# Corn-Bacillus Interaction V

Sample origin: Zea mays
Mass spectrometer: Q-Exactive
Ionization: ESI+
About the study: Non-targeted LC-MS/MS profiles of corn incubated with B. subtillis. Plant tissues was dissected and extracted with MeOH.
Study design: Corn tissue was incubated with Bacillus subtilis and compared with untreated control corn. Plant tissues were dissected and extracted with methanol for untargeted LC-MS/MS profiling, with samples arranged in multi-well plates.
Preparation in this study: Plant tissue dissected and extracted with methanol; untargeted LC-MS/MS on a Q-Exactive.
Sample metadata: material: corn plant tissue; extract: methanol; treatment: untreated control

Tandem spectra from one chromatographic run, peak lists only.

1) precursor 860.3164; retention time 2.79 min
≤ 5 %: [445.207 652.269 475.217]
5–25 %: [474.204 503.210 487.216 431.196 504.222]
> 60 %: [473.200]

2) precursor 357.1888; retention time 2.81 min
≤ 5 %: [85.029 117.034]
5–25 %: [178.059]
25–60 %: [145.029]
> 60 %: [177.055 357.189]

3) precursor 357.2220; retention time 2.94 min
5–25 %: [271.133 225.127 86.097 289.163 196.097 253.123 242.094]
25–60 %: [288.159 147.044]
> 60 %: [163.039]

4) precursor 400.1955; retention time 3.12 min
≤ 5 %: [181.124 105.071 177.057]
5–25 %: [266.145 238.181 118.051 135.119 232.932]
25–60 %: [140.068]
> 60 %: [265.141]

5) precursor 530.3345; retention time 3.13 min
≤ 5 %: [368.236 97.029 86.098]
5–25 %: [294.243 276.237 85.029 89.061]
25–60 %: [369.284]
> 60 %: [368.280 530.333]

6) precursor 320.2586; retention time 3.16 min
25–60 %: [113.096 166.052 134.097 86.097 95.086 147.117 159.117]
> 60 %: [155.107 166.086 97.065]

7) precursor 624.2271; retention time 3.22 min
5–25 %: [169.047 157.049 113.022 416.175 97.027]
25–60 %: [380.094 251.126 281.174 200.032]
> 60 %: [379.088]

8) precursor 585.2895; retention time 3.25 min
≤ 5 %: [471.229 487.226 423.243 301.123 219.069 259.082 194.047]
5–25 %: [457.205 137.060]
> 60 %: [585.288]

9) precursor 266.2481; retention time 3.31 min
≤ 5 %: [105.071 168.140 81.071 166.161 95.087]
5–25 %: [223.225 136.064]
25–60 %: [87.044]
> 60 %: [266.248 222.222]

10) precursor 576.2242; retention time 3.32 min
5–25 %: [430.171 280.099 263.078 319.111 312.127]
25–60 %: [397.142 369.148 501.190]
> 60 %: [429.169 337.121]

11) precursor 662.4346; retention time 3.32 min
≤ 5 %: [121.066 118.096 176.139]
5–25 %: [233.176 483.361 447.357 115.077 291.219]
25–60 %: [175.133]
> 60 %: [117.091]

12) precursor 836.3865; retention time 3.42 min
5–25 %: [458.210 356.188 168.084 270.103 424.252 275.205 656.336]
25–60 %: [528.282 674.330]
> 60 %: [527.279]

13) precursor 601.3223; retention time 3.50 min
≤ 5 %: [166.052 439.270 212.058 193.124 194.047 503.256 164.035 140.069 89.061]
> 60 %: [601.321]

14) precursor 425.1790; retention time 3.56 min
≤ 5 %: [289.024]
5–25 %: [367.180 245.065 288.040 243.051 290.062 232.932 269.110]
> 60 %: [289.053 287.037]

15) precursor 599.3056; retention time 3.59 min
≤ 5 %: [501.236 516.219 437.258 166.052 127.040]
5–25 %: [515.210 147.044 194.048 371.119]
> 60 %: [599.304]

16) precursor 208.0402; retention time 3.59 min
≤ 5 %: [149.060 162.008 167.053]
5–25 %: [102.970 166.050 125.986 120.981]
25–60 %: [143.997]
> 60 %: [84.960]

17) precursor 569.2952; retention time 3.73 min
≤ 5 %: [140.070 407.247 259.082 457.215 473.227 497.240 408.248]
5–25 %: [472.223]
25–60 %: [471.220]
> 60 %: [569.294]

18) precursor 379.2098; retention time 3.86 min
≤ 5 %: [140.109 269.179 121.103 236.168 336.296 93.071]
5–25 %: [255.179 180.102]
25–60 %: [379.210]
> 60 %: [254.175]

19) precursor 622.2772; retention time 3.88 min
5–25 %: [278.075 475.224 221.057 495.246 604.280 288.062]
25–60 %: [349.181 494.238]
> 60 %: [622.277 493.235]

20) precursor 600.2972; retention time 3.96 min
5–25 %: [350.221 373.242 168.087 81.071 270.108 95.087]
25–60 %: [454.246 384.172 282.152]
> 60 %: [453.242]

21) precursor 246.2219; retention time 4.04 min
≤ 5 %: [177.147 125.091 148.087 165.114]
5–25 %: [176.144]
25–60 %: [124.087]
> 60 %: [246.222]

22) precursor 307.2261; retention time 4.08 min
25–60 %: [107.086 81.070 173.118 119.087 105.070 109.101]
> 60 %: [87.044 97.101 125.096 275.200]

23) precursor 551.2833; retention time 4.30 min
≤ 5 %: [259.082 391.251 121.066 389.235 303.053]
5–25 %: [483.231 184.077 331.105 185.045]
> 60 %: [551.283]

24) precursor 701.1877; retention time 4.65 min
≤ 5 %: [332.084 91.055]
5–25 %: [331.081 181.050 148.047 119.049 372.116]
25–60 %: [371.113]
> 60 %: [147.044]

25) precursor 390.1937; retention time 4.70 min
5–25 %: [287.116 331.157 273.101]
25–60 %: [285.101 367.180 267.090 349.169 255.090]
> 60 %: [149.024 269.106]

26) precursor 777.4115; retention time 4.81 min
≤ 5 %: [439.199]
5–25 %: [184.073 777.403 364.218]
25–60 %: [363.214 438.197]
> 60 %: [437.194]

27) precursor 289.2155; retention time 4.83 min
25–60 %: [135.081 147.117 91.054 131.086]
> 60 %: [119.086 105.070 133.101 145.101 273.185 81.070]

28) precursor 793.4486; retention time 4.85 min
≤ 5 %: [380.248 439.198]
5–25 %: [379.246]
25–60 %: [438.197]
> 60 %: [437.194]

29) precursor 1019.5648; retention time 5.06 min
≤ 5 %: [311.257 539.310 335.258 506.258]
5–25 %: [505.254]
25–60 %: [538.307 195.003]
> 60 %: [537.303]

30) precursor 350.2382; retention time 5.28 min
≤ 5 %: [308.258 135.081 95.049 107.086 109.065 93.070 119.085 81.070 121.101]
> 60 %: [350.238]

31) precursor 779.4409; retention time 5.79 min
5–25 %: [137.060 277.179 589.447 590.451 669.464 267.159]
25–60 %: [668.458 779.445 184.074]
> 60 %: [667.455]

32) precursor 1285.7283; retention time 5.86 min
≤ 5 %: [459.227 177.057]
5–25 %: [606.280 573.250 574.250]
25–60 %: [605.276 624.290 546.258]
> 60 %: [623.287 545.255]

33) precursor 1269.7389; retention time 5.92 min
≤ 5 %: [609.298 461.233 460.225]
5–25 %: [547.271 548.274]
25–60 %: [608.295]
> 60 %: [607.292]

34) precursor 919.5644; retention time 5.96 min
5–25 %: [552.278 640.275 595.267]
25–60 %: [609.236 565.241 521.232 642.277 536.243]
> 60 %: [641.261 551.267]

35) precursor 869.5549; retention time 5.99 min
5–25 %: [460.223 459.217 595.283 461.232]
25–60 %: [869.557 594.279 534.258 592.268]
> 60 %: [593.276 533.255]

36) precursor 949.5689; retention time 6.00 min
5–25 %: [495.246 628.269 627.263 630.274 639.259 859.552]
25–60 %: [629.259 672.272]
> 60 %: [671.272 670.263]

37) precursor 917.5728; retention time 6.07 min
25–60 %: [640.282 885.553 580.264 641.267 566.253]
> 60 %: [503.244 565.247 579.261 639.283 607.253]

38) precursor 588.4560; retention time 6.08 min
≤ 5 %: [169.086]
5–25 %: [275.200 269.138 214.079 167.070 139.075 185.081 195.065 123.080]
> 60 %: [213.076]

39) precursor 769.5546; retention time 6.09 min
5–25 %: [316.154 353.179 270.149 242.154 335.169]
25–60 %: [288.159 408.239 306.170]
> 60 %: [352.176 334.165]

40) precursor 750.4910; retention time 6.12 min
5–25 %: [249.185 278.183 231.175]
25–60 %: [590.450 295.189 621.473 375.119]
> 60 %: [277.180 589.447 137.060]

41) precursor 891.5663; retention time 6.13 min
5–25 %: [569.277 496.247]
25–60 %: [614.270 424.223 570.261 572.259]
> 60 %: [613.265 612.259 571.255 423.218]

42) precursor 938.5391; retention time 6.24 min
5–25 %: [555.189 556.193 629.224 603.232 526.217 513.177 628.217]
25–60 %: [602.233 525.214]
> 60 %: [601.230]

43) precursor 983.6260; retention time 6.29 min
5–25 %: [548.240 609.266 886.561 887.562 535.234 475.210 476.220]
25–60 %: [547.234]
> 60 %: [607.256 608.261]

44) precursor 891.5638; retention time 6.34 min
5–25 %: [570.260 891.562 424.223 569.261]
25–60 %: [423.218 614.269 572.259]
> 60 %: [613.265 612.259 571.255]

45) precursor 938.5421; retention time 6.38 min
5–25 %: [555.188 629.224 603.232 526.216 556.192 513.177 628.218]
25–60 %: [602.233 525.214]
> 60 %: [601.230]

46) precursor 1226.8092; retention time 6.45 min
≤ 5 %: [163.039 217.159 163.112 188.083]
5–25 %: [203.107 260.173 219.175 219.102]
> 60 %: [259.169]

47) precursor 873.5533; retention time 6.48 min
≤ 5 %: [537.243 463.211]
5–25 %: [594.248 461.197 462.202]
25–60 %: [536.238 596.259 873.554]
> 60 %: [535.235 595.256]

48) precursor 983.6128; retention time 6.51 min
5–25 %: [886.560 535.235 887.565 548.241 609.276 335.264 81.071]
25–60 %: [608.260 547.235]
> 60 %: [607.256]

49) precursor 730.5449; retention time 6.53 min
5–25 %: [369.228 258.105 240.095 195.105 165.093 175.078]
> 60 %: [257.102 239.092 221.081 193.086]

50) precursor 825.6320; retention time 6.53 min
5–25 %: [335.168 262.252 316.154 270.149 353.178]
25–60 %: [352.176 288.159 260.164 306.170]
> 60 %: [334.165]

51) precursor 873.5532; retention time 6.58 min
≤ 5 %: [537.240]
5–25 %: [594.248 461.196 462.202 463.211]
25–60 %: [536.237 596.259 873.553]
> 60 %: [535.234 595.255]

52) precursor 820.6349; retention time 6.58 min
≤ 5 %: [390.215 343.206 315.210 317.226 510.194 101.072 121.102]
5–25 %: [389.214 361.107]
> 60 %: [820.627]

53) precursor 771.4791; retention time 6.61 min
≤ 5 %: [430.141 369.115]
5–25 %: [334.075 379.115 347.089 366.102 429.130 333.035]
25–60 %: [365.099]
> 60 %: [333.072]

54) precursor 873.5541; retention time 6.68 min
≤ 5 %: [463.221]
5–25 %: [873.555 594.250 534.261 461.208 462.212]
25–60 %: [536.237 596.259]
> 60 %: [535.234 595.256]

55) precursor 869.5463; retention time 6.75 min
5–25 %: [594.280 531.239]
25–60 %: [869.558 521.310]
> 60 %: [593.276 801.549 591.261 533.255 592.266 802.553]

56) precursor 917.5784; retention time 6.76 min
25–60 %: [579.262 607.255 640.288 641.279 917.581]
> 60 %: [551.267 552.272 503.246 639.283 565.246]

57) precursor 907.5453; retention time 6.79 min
≤ 5 %: [597.229 526.231]
5–25 %: [629.247 525.226 630.247 907.542 628.254 555.228]
25–60 %: [554.225]
> 60 %: [553.222]

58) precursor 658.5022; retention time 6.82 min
≤ 5 %: [269.105 435.260 153.093 416.247 228.098]
5–25 %: [546.377 434.251 227.092 547.382]
> 60 %: [658.503]

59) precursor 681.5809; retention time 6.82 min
5–25 %: [495.278 165.129 283.140 95.086 236.131 265.129 496.278]
25–60 %: [192.139]
> 60 %: [264.123 282.134]

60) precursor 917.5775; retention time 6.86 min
25–60 %: [639.283 589.246 885.553 503.245 579.264 608.260 886.555]
> 60 %: [551.266 607.256 552.270]

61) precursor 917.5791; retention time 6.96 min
5–25 %: [639.275 563.268]
25–60 %: [885.554 608.261 590.247 551.265 886.558 577.209]
> 60 %: [607.256 589.246]
